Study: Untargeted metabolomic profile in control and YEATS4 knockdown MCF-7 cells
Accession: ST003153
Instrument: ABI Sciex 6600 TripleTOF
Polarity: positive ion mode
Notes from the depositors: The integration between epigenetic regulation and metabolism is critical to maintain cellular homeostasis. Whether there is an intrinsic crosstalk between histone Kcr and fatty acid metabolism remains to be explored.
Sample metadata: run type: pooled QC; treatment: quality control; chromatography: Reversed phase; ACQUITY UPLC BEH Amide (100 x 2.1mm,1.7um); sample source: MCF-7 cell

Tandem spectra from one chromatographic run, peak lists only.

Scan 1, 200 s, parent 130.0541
42.032 | 13; 45.046 | 13; 53.040 | 13; 55.056 | 13; 57.070 | 27; 70.067 | 100; 77.043 | 54; 84.067 | 27; 102.050 | 27; 103.056 | 27

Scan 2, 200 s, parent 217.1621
55.053 | 12; 57.055 | 5; 71.954 | 5; 72.082 | 100; 74.931 | 16; 76.928 | 5; 82.029 | 5; 83.051 | 7; 98.977 | 59; 101.062 | 5

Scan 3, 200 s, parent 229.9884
55.056 | 25; 72.081 | 50; 96.958 | 25; 98.978 | 100; 106.968 | 50; 130.932 | 25; 138.066 | 25; 146.921 | 50; 157.086 | 50; 173.074 | 25

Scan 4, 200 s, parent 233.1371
40.963 | 8; 54.988 | 8; 56.969 | 8; 98.985 | 23; 130.891 | 23; 131.054 | 23; 160.116 | 23; 170.097 | 15; 187.126 | 100; 233.140 | 15

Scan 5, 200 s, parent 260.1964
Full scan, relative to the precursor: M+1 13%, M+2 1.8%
60.082 | 4; 85.031 | 100; 98.978 | 11

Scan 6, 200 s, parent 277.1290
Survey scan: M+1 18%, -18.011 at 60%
60.081 | 7; 76.044 | 5; 85.029 | 100; 98.977 | 55; 144.114 | 5; 157.050 | 5

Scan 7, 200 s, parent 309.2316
40.964 | 100; 56.055 | 13; 59.061 | 75; 98.979 | 27; 122.064 | 13; 136.071 | 27; 139.071 | 13; 142.003 | 27; 183.004 | 40; 227.012 | 67

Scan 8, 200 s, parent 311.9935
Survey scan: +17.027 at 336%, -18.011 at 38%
60.044 | 9; 98.978 | 9; 102.057 | 11; 112.046 | 4; 120.083 | 100; 130.057 | 7; 131.052 | 4; 137.048 | 7; 152.004 | 15; 166.092 | 26

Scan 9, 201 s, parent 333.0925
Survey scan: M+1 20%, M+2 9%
59.063 | 25; 69.073 | 25; 85.031 | 100; 86.032 | 75; 98.991 | 50; 120.082 | 50; 152.005 | 50; 159.031 | 75; 200.049 | 50; 204.040 | 75

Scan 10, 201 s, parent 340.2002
46.067 | 27; 98.978 | 55; 99.984 | 14; 102.055 | 20; 120.085 | 44; 166.090 | 72; 172.082 | 14; 240.999 | 37; 256.972 | 66; 257.974 | 100

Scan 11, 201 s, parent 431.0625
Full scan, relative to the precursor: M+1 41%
59.061 | 67; 98.978 | 67; 136.066 | 67; 137.043 | 33; 162.072 | 33; 174.131 | 33; 181.920 | 33; 184.902 | 33; 257.978 | 67; 312.930 | 100

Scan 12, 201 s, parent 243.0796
54.987 | 50; 62.008 | 25; 84.008 | 25; 98.982 | 75; 99.980 | 25; 100.973 | 100; 107.134 | 25; 109.987 | 25; 119.080 | 50; 156.041 | 50

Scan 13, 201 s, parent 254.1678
43.020 | 12; 43.954 | 6; 59.041 | 6; 61.028 | 12; 70.068 | 6; 87.046 | 18; 88.081 | 12; 100.971 | 12; 103.056 | 12; 120.082 | 100

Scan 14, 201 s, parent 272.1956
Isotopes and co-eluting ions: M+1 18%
60.085 | 4; 85.032 | 100; 98.979 | 7; 144.106 | 4; 168.012 | 4

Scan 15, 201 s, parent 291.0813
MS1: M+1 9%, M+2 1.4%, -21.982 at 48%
159.033 | 100

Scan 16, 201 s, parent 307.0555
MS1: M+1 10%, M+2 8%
88.040 | 11; 97.026 | 5; 98.978 | 11; 156.941 | 5; 159.033 | 88; 170.993 | 5; 175.007 | 16; 181.038 | 5; 225.017 | 100; 243.032 | 11

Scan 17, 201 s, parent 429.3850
86.024 | 50; 89.036 | 50; 98.978 | 50; 116.070 | 100; 129.826 | 50; 143.146 | 50; 147.073 | 50; 161.090 | 50; 175.004 | 50; 229.164 | 100

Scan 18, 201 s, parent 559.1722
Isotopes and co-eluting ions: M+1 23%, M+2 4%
159.033 | 46; 291.082 | 100

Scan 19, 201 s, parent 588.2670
159.036 | 21; 161.070 | 4; 184.171 | 4; 192.897 | 4; 194.181 | 8; 208.864 | 4; 233.731 | 4; 291.080 | 100; 451.459 | 8; 588.267 | 44

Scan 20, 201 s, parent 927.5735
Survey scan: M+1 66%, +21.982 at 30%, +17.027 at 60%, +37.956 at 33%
176.155 | 18; 187.206 | 18; 200.198 | 18; 244.204 | 36; 600.537 | 36; 601.539 | 100; 764.286 | 36; 804.353 | 36; 863.115 | 36; 879.592 | 36

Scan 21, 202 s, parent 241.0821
98.978 | 100; 154.048 | 6

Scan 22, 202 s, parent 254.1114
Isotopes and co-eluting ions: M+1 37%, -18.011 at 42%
54.988 | 4; 59.050 | 4; 84.084 | 4; 88.077 | 8; 93.075 | 8; 98.977 | 100; 106.088 | 12; 116.994 | 8; 120.085 | 77; 154.053 | 12

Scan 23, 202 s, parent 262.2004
60.084 | 27; 61.086 | 7; 85.029 | 100; 86.033 | 48; 87.034 | 41; 99.980 | 13; 100.973 | 13; 102.973 | 13; 142.046 | 13; 234.199 | 13

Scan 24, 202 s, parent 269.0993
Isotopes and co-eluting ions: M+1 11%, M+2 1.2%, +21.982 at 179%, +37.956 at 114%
137.050 | 100

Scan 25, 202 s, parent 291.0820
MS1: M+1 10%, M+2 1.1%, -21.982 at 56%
137.051 | 30; 159.033 | 100

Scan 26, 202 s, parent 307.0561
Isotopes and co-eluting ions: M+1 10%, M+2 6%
159.033 | 100; 175.004 | 31; 225.015 | 42

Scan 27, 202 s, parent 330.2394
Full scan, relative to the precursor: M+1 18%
59.059 | 16; 60.080 | 16; 85.031 | 100; 98.989 | 16; 109.103 | 24; 123.119 | 24; 127.112 | 16; 137.054 | 16; 185.002 | 16; 225.019 | 16

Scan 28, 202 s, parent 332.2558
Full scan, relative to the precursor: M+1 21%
60.083 | 4; 69.072 | 4; 81.070 | 4; 85.033 | 52; 86.101 | 4; 98.977 | 6; 135.123 | 4; 159.031 | 100; 291.082 | 6; 332.257 | 10

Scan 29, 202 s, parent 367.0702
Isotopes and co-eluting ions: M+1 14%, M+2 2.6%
59.061 | 4; 98.978 | 15; 99.097 | 9; 137.051 | 37; 159.027 | 6; 174.996 | 22; 176.156 | 4; 235.019 | 100; 244.171 | 4

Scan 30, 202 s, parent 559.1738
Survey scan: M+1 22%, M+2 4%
159.033 | 34; 291.082 | 100
